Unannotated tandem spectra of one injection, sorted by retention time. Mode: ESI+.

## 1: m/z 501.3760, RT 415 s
501.375:100 499.551:1 499.462:1 499.377:18 498.373:2 498.326:3 493.351:2 430.869:1 398.281:1 374.267:1 304.971:1 296.885:2 273.183:1 262.919:2 226.951:5 189.169:2 166.133:2 158.964:2 155.012:2 153.091:1 148.085:1 133.088:1

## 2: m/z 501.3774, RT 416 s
501.377:100 499.381:11 499.272:2 498.327:2 432.919:1 391.984:3 372.752:2 366.051:2 356.686:1 329.150:1 300.163:2 298.174:1 253.189:2 246.077:1 236.134:1 236.113:2 226.930:2 182.941:2 164.931:2 158.968:4 133.082:1 85.098:1

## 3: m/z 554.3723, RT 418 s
554.375:100 552.362:4 551.628:3 551.349:5 537.910:4 495.045:3 493.129:4 389.252:3 375.258:3 352.888:3 350.253:4 302.806:4 287.232:4 261.104:3 261.046:3 234.083:3 233.187:4 191.136:3 186.120:4 177.116:5 117.089:5 87.045:3

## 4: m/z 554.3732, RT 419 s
554.374:100 552.635:4 551.643:4 551.271:3 521.430:2 518.302:2 452.254:3 426.339:5 340.103:2 338.857:2 337.096:3 311.242:2 305.050:2 299.358:4 276.202:2 239.174:3 223.130:3 220.963:3 215.147:2 205.049:2 186.124:6 117.090:3

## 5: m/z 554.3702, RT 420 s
554.372:100 552.428:2 551.270:2 528.502:2 477.255:2 463.235:2 461.196:3 449.236:2 427.091:3 385.273:3 365.103:4 288.280:2 281.215:2 271.157:3 265.169:3 242.279:3 237.072:2 221.142:2 218.914:2 216.916:2 186.914:3 117.091:3

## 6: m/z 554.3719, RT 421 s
554.374:100 552.343:5 551.351:4 551.318:4 551.278:4 535.417:4 524.731:4 486.985:4 432.220:4 411.259:3 395.210:3 389.266:3 386.177:4 332.220:4 284.172:4 269.134:3 249.187:3 244.173:4 233.163:3 216.167:5 158.967:5 99.110:4

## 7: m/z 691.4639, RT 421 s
691.460:100 689.490:18 689.423:9 689.374:7 688.244:7 687.449:8 655.153:7 634.439:7 590.291:7 530.655:7 527.267:8 522.527:11 507.051:10 404.947:8 393.069:7 347.849:8 294.137:7 288.918:7 216.922:8 210.152:7 197.115:7 154.054:7

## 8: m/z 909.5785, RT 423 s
909.575:100 907.628:8 907.556:15 906.606:5 905.621:6 905.562:5 904.638:4 864.580:7 697.458:4 693.341:4 674.844:4 535.121:4 503.256:4 430.914:6 428.936:4 356.962:4 317.203:6 254.902:5 235.059:4 229.123:4 218.151:5 196.132:4

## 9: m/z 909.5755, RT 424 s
909.574:100 907.608:6 907.547:8 905.596:5 878.736:4 864.573:5 863.593:4 863.549:6 736.466:7 653.850:4 628.962:4 623.411:4 561.327:4 555.747:4 509.299:4 437.324:4 322.970:4 299.193:6 272.906:4 226.946:4 173.099:4 128.955:4

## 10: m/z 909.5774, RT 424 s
909.574:100 907.538:7 905.633:4 905.565:5 873.449:3 865.594:4 864.521:3 863.566:5 747.480:5 634.889:5 620.434:3 574.026:4 439.881:4 407.155:4 312.885:3 304.943:4 299.194:3 226.949:3 211.034:4 164.927:5 149.058:3 87.044:4

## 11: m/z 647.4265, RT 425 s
647.428:57 645.306:5 644.996:5 644.936:5 644.463:7 629.425:5 463.319:4 390.867:6 390.829:5 365.270:6 338.123:11 337.104:100 337.059:7 333.282:4 328.831:5 290.859:6 233.116:4 189.165:5 188.120:6 148.006:5 145.081:4 139.107:5

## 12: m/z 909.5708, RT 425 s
909.577:100 907.548:8 906.644:5 905.617:4 905.518:5 864.567:6 863.583:11 794.566:5 621.379:4 590.289:5 524.812:4 362.932:6 338.111:6 337.100:4 315.177:4 307.152:4 244.867:11 239.099:4 227.127:5 226.961:7 109.100:4 88.049:5

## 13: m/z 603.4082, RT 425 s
603.407:100 601.435:11 601.366:19 585.564:6 583.879:10 535.292:6 524.084:7 465.267:6 441.223:8 427.203:7 397.257:6 367.131:6 339.180:6 338.078:5 337.101:9 291.118:6 267.002:6 256.871:5 254.893:7 253.250:6 218.924:5 173.131:10

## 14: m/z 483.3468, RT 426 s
483.343:100 481.364:7 481.245:5 466.422:5 450.336:7 440.309:5 435.130:6 415.910:7 370.813:6 354.097:6 353.262:11 348.975:6 288.923:7 252.866:5 245.136:6 223.154:7 219.061:5 208.104:9 203.165:6 184.071:7 173.084:6 170.944:9

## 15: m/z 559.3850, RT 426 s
559.380:100 557.853:14 557.419:14 557.341:7 557.122:6 555.877:6 519.252:6 513.384:6 495.338:6 461.092:5 441.328:6 390.220:8 337.196:5 317.195:7 298.246:8 247.062:6 226.951:9 221.112:5 216.936:6 198.914:6 135.097:5 133.083:7

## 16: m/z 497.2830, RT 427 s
497.279:100 495.770:18 495.372:18 495.337:21 495.262:17 479.392:40 479.221:22 441.215:43 429.260:14 382.043:17 361.197:16 355.220:14 327.218:22 283.172:46 229.119:14 226.948:24 221.136:16 205.027:14 180.114:13 173.131:14 155.012:16 90.975:14

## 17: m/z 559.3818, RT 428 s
559.384:100 557.398:4 556.338:4 555.885:4 530.370:4 498.281:5 474.840:5 353.053:5 337.228:4 254.036:4 249.186:6 242.184:5 233.190:7 220.927:5 216.918:7 211.137:5 203.116:4 155.109:5 142.949:5 116.115:7 90.977:4 85.096:4

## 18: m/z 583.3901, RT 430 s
583.394:100 581.408:4 580.915:3 580.396:3 575.363:3 567.438:8 520.268:3 519.255:3 463.190:4 413.272:3 371.226:5 308.873:4 303.065:3 291.218:3 254.092:3 244.145:3 176.137:3 175.135:3 133.086:3 123.119:3 117.090:5 89.060:3

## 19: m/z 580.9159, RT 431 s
579.410:58 577.403:31 502.421:39 476.888:39 470.364:42 390.866:45 365.134:30 331.732:43 267.164:38 263.105:31 261.108:30 259.207:43 205.106:31 186.102:49 175.132:100 159.949:29 135.095:47 133.086:48 128.956:31 119.094:35 117.092:81 89.054:31

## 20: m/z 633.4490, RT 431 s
633.453:100 631.422:4 629.440:4 597.808:4 567.337:4 519.251:3 458.790:4 430.915:5 406.288:3 373.160:3 367.813:3 362.926:6 338.116:4 337.101:3 335.237:3 306.799:3 296.866:4 226.934:3 207.102:5 186.908:10 158.965:6 122.033:4

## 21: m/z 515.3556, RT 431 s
515.359:100 513.400:7 513.366:9 513.265:6 478.366:6 467.138:5 455.310:3 409.174:4 365.129:4 300.210:5 292.202:4 285.188:3 254.896:3 231.125:3 204.142:4 203.144:3 193.074:4 164.934:5 149.051:4 143.033:3 128.954:4 106.951:3

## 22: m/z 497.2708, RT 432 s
497.273:100 495.440:5 495.319:15 495.260:18 481.343:8 442.225:7 441.206:14 399.160:8 393.196:6 393.146:11 385.147:10 383.284:5 365.189:10 347.179:6 335.218:5 321.201:6 313.251:7 269.136:8 226.950:5 150.126:5 142.951:9 96.043:7

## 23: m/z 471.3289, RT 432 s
471.329:100 469.312:10 426.883:6 414.258:5 399.263:7 386.279:6 364.182:5 363.177:5 313.320:8 304.233:5 299.257:5 268.161:6 259.225:7 251.046:5 233.033:5 151.118:6 138.099:6 133.978:6 125.132:6 114.083:7 113.025:6 99.080:5

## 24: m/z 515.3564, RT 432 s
515.355:100 513.378:18 513.342:10 513.253:8 512.359:5 419.237:5 398.296:6 397.274:5 387.264:4 381.219:4 379.907:4 363.166:6 347.212:4 319.177:4 307.113:4 284.257:5 234.083:4 209.150:6 172.908:4 158.038:5 142.009:5 123.076:5

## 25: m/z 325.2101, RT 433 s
325.208:100 323.235:4 308.230:3 307.090:4 251.080:4 247.080:3 237.105:5 185.151:4 161.098:4 151.152:3 151.085:4 143.108:6 128.950:5 111.114:5 82.946:5 81.073:6

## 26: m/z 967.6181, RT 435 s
967.617:100 965.634:4 963.714:5 944.071:4 922.600:12 921.623:4 875.625:8 863.616:4 807.506:4 761.343:4 651.430:5 615.356:4 609.332:4 568.840:4 466.170:4 425.861:5 379.278:4 325.212:7 236.921:4 217.103:4 154.088:5 148.002:4

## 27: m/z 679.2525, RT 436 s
677.486:10 677.412:9 676.448:7 675.475:5 659.011:7 573.394:5 514.419:5 481.252:5 451.231:6 412.970:5 401.273:5 396.245:6 366.140:24 365.134:100 365.074:8 338.104:13 337.101:57 325.211:16 269.182:7 255.059:8 159.000:7 133.100:6

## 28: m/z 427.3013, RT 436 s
427.301:100 425.293:75 425.149:4 411.306:3 408.025:4 371.224:6 351.178:3 325.191:3 313.243:5 281.107:4 263.821:5 253.153:5 226.947:5 188.926:3 165.130:6 155.016:5 123.120:6 111.082:4 110.103:5 107.088:4

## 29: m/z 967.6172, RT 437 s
967.618:100 965.605:3 963.590:3 923.599:7 922.619:9 921.606:12 899.404:3 898.523:3 896.770:3 875.603:3 866.255:3 805.526:3 575.355:3 549.344:3 474.201:3 456.138:3 339.287:3 326.219:3 325.210:7 254.899:3 195.114:3 173.053:3

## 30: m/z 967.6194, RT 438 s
967.621:100 965.617:7 921.611:8 912.401:6 907.543:4 896.549:4 890.489:4 883.258:4 795.526:4 764.534:5 606.001:4 601.332:6 519.360:4 479.224:4 465.238:5 443.271:6 339.283:4 251.160:4 226.951:5 206.159:4 145.064:4 140.070:4

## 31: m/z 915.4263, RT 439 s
789.987:11 788.990:4 677.967:7 672.966:4 603.320:6 602.311:24 602.211:4 601.310:100 573.234:4 545.250:7 527.236:8 502.246:4 443.165:3 427.064:4 321.923:4 315.094:10 259.030:6 254.153:3 247.934:4 247.172:4 232.910:4 163.069:4

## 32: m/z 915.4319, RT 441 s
911.593:4 789.984:9 677.984:5 603.311:5 602.318:32 601.312:100 545.247:5 527.248:6 527.211:4 499.255:7 489.297:4 443.182:5 354.885:4 348.959:4 321.928:5 315.095:9 259.035:5 250.913:5 237.936:3 179.066:6 171.832:4 80.951:3

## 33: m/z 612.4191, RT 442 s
612.414:100 610.773:3 610.360:4 609.376:14 577.357:3 575.362:4 575.317:4 575.023:4 423.325:3 394.957:4 379.737:3 363.121:4 291.178:4 279.138:4 272.967:5 226.952:6 216.151:4 215.144:3 200.936:4 175.135:6 117.093:3 99.083:4

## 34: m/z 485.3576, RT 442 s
485.364:100 483.381:52 483.300:7 482.271:15 480.840:9 443.225:8 415.216:7 387.929:7 321.169:7 318.174:7 317.315:8 288.921:7 286.974:9 240.228:9 236.043:7 226.953:7 217.121:8 211.206:9 186.906:6 136.980:7 133.093:13 90.979:10

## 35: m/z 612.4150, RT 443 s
612.416:100 610.432:4 609.927:12 609.378:5 608.880:4 576.340:3 575.330:7 404.908:3 394.898:3 359.355:2 309.261:2 273.187:2 255.156:3 235.139:2 226.949:3 216.143:3 215.148:6 213.110:3 186.195:4 175.133:3 157.124:3 137.130:3

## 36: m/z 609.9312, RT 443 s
609.925:47 608.377:100 607.854:33 606.411:49 575.844:26 538.279:40 505.344:26 479.348:29 470.299:25 457.169:23 455.164:24 357.258:28 346.239:35 337.101:28 315.200:31 291.198:34 273.176:23 244.161:25 219.102:24 187.036:25 186.122:24 157.098:23

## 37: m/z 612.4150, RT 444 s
612.416:100 610.878:4 610.434:2 609.942:3 609.914:2 609.365:5 608.862:4 548.319:2 545.522:2 460.697:3 430.280:2 337.118:2 323.092:3 295.090:2 268.964:2 215.139:2 186.138:3 178.140:2 175.133:5 117.091:3 99.083:3 82.943:2

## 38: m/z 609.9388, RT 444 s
608.372:100 608.297:18 608.235:16 607.400:16 587.418:19 577.351:15 574.333:15 564.379:15 545.369:15 544.756:14 463.292:20 393.202:15 386.796:17 373.254:15 302.208:15 255.190:19 215.139:20 196.138:27 186.126:17 171.812:19 143.007:13 82.074:14

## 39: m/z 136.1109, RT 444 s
136.112:100 134.098:4 121.088:11 121.069:6 120.080:6 107.047:3

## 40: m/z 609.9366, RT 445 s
609.945:35 608.378:100 607.387:21 604.862:19 601.943:24 575.831:28 575.326:34 487.327:23 396.348:23 357.261:19 326.931:22 302.213:21 279.066:28 231.017:19 226.955:21 215.146:39 215.122:19 155.970:24 135.116:19 127.114:21 117.089:29 79.056:22

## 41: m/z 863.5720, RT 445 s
863.570:100 861.583:7 861.394:11 859.512:9 846.627:9 821.247:9 819.585:8 818.557:11 692.382:9 550.523:10 539.090:9 490.697:7 461.191:14 424.342:8 400.919:7 331.140:8 327.210:15 327.076:7 292.948:9 254.899:8 209.969:8 171.029:9

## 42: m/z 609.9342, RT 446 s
609.929:67 608.380:100 607.416:25 599.441:26 589.889:26 575.338:48 524.838:24 500.746:31 481.223:27 463.304:23 447.398:26 273.190:24 259.107:27 256.168:33 244.166:27 233.176:51 227.155:23 215.144:44 186.124:28 175.134:26 117.093:40 116.996:27

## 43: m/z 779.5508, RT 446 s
779.546:100 777.469:9 777.423:8 776.481:14 775.927:7 775.462:10 578.381:9 477.271:7 458.326:7 457.867:7 371.289:8 345.126:7 331.230:8 322.883:17 310.892:7 305.241:11 240.046:8 203.011:8 186.914:13 164.927:7 161.135:7 135.003:7

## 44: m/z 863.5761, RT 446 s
863.571:100 862.021:11 859.632:10 847.136:7 832.379:8 821.525:11 817.565:14 797.423:7 762.791:8 752.762:8 707.928:10 608.256:8 606.035:8 534.357:8 519.320:8 406.179:10 362.848:9 339.871:8 270.900:12 233.077:7 158.968:9 112.062:13

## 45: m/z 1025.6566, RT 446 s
1025.660:100 1021.700:8 1020.739:7 979.660:10 952.609:8 929.849:7 896.557:6 852.504:5 779.570:6 775.884:6 706.702:5 605.281:7 530.899:7 480.972:9 480.053:6 338.090:5 291.170:5 288.921:6 287.009:5 264.922:5 216.920:6 199.109:7

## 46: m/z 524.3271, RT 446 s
524.325:100 522.614:7 522.358:6 488.332:7 481.327:5 466.339:6 390.873:5 374.748:8 367.229:8 360.191:6 337.105:15 261.175:8 246.147:7 229.150:9 227.121:6 194.955:6 169.083:6 168.077:9 101.062:7 100.058:6 99.081:7 87.046:18

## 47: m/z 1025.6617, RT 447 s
1025.657:100 1023.687:7 1021.732:12 979.665:19 967.598:7 824.794:6 819.922:8 818.571:8 703.484:6 658.390:6 641.827:6 602.735:5 559.291:5 454.908:5 388.291:6 365.147:7 337.105:12 294.886:8 264.920:6 256.137:7 226.952:13 220.128:6

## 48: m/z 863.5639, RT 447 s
863.568:100 861.511:18 860.561:9 859.563:13 704.303:9 660.827:10 573.238:10 536.273:12 510.833:10 407.866:9 407.156:11 340.974:13 320.844:9 282.083:11 272.954:10 258.085:11 200.949:13 197.097:11 191.074:9 189.114:11 164.920:10 155.070:9

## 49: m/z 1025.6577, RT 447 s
1025.666:100 1022.743:3 1021.730:5 1020.710:4 1007.415:3 996.243:3 980.656:3 979.651:10 945.234:3 806.561:3 737.811:3 720.725:3 612.419:3 413.454:3 365.128:5 361.980:3 352.911:3 337.107:4 226.949:6 155.106:3 134.997:3 87.041:6

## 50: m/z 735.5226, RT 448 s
735.525:100 733.453:10 733.391:7 732.668:8 732.611:7 732.536:10 732.465:11 731.505:8 490.985:7 466.374:8 458.224:7 365.131:7 345.176:7 331.024:8 324.874:8 284.910:8 273.191:8 227.951:6 162.139:7 159.100:12 140.066:6 80.926:8

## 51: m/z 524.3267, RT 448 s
524.325:100 522.622:8 522.586:4 521.308:6 507.399:3 501.821:5 489.362:7 487.785:3 487.322:4 394.890:5 323.889:4 320.877:4 271.171:6 227.088:3 203.133:4 200.120:5 196.939:3 177.117:4 123.083:3 87.045:11 82.035:5 81.026:5

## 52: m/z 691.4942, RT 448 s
691.498:100 689.464:14 687.921:7 686.431:8 685.427:7 664.384:7 645.589:8 596.365:8 589.458:9 580.965:9 522.526:25 495.819:9 427.075:8 406.113:9 386.980:7 373.171:8 365.134:8 337.102:8 283.126:8 221.110:7 200.952:7 177.105:7

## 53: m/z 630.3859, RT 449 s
630.386:100 627.385:11 619.395:23 602.144:10 597.354:18 589.014:9 527.383:11 516.813:11 499.196:13 496.778:11 478.350:10 424.894:15 377.219:12 302.212:9 284.267:19 278.154:13 226.951:19 199.094:11 184.100:11 164.011:14 145.096:12 142.096:12

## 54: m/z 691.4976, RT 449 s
691.492:100 688.487:8 686.728:6 685.941:15 620.879:6 619.877:6 577.435:7 555.367:7 522.521:11 516.396:8 443.249:7 418.862:6 411.784:6 365.139:10 336.926:7 258.940:7 233.008:7 226.953:6 217.087:8 193.124:6 168.990:7 100.112:7

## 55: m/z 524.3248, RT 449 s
524.327:100 522.594:6 522.337:6 508.730:13 508.330:6 496.356:7 481.359:9 472.340:7 453.853:13 425.270:6 333.192:6 298.344:6 261.144:6 246.833:7 223.053:5 221.091:7 211.086:8 184.885:6 137.130:8 132.988:7 117.086:7 87.042:8

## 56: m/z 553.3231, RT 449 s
553.324:66 551.474:9 551.320:100 551.262:16 550.631:15 477.245:17 441.126:6 433.386:6 422.194:8 337.105:12 320.106:8 276.155:8 275.196:7 275.101:8 269.138:8 240.165:10 240.094:7 226.950:15 185.888:11 184.892:13 125.093:8 111.003:7

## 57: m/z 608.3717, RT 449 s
608.377:100 605.406:22 605.350:26 601.928:29 597.877:26 597.349:32 593.397:29 579.404:22 490.274:22 474.809:22 459.201:22 412.331:23 407.308:21 332.199:28 295.232:24 293.146:32 283.263:23 279.068:23 215.150:27 133.081:32 117.090:37 89.056:22

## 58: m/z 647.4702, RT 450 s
647.474:67 645.470:4 644.477:5 644.385:4 610.418:4 594.354:4 589.769:4 405.311:4 378.942:3 338.071:5 337.104:100 313.000:6 276.216:3 268.261:4 226.947:8 207.094:4 194.093:5 192.994:4 186.910:7 184.887:4 133.022:4 109.101:3

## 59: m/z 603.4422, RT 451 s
603.442:100 601.880:5 601.477:6 601.415:8 601.376:7 601.303:7 600.876:5 600.363:5 597.380:5 533.356:7 413.276:5 362.129:5 337.100:6 325.202:4 301.212:4 291.132:7 289.171:4 273.188:5 207.103:6 186.126:5 185.117:5 133.080:5

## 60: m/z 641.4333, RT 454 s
641.434:100 639.430:10 638.410:4 606.909:4 604.369:5 603.471:6 575.346:5 514.355:4 505.609:6 458.868:4 437.176:6 411.151:5 381.311:5 369.205:5 358.221:4 354.196:5 304.983:4 301.204:6 283.184:4 255.240:8 175.134:8 128.950:5

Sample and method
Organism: Homo sapiens
Instrument: maXis
Preparation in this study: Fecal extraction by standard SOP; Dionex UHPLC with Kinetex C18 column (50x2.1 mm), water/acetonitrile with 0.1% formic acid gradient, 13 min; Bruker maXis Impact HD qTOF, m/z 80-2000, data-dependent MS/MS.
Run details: material: feces
Study: Danone fermentation study
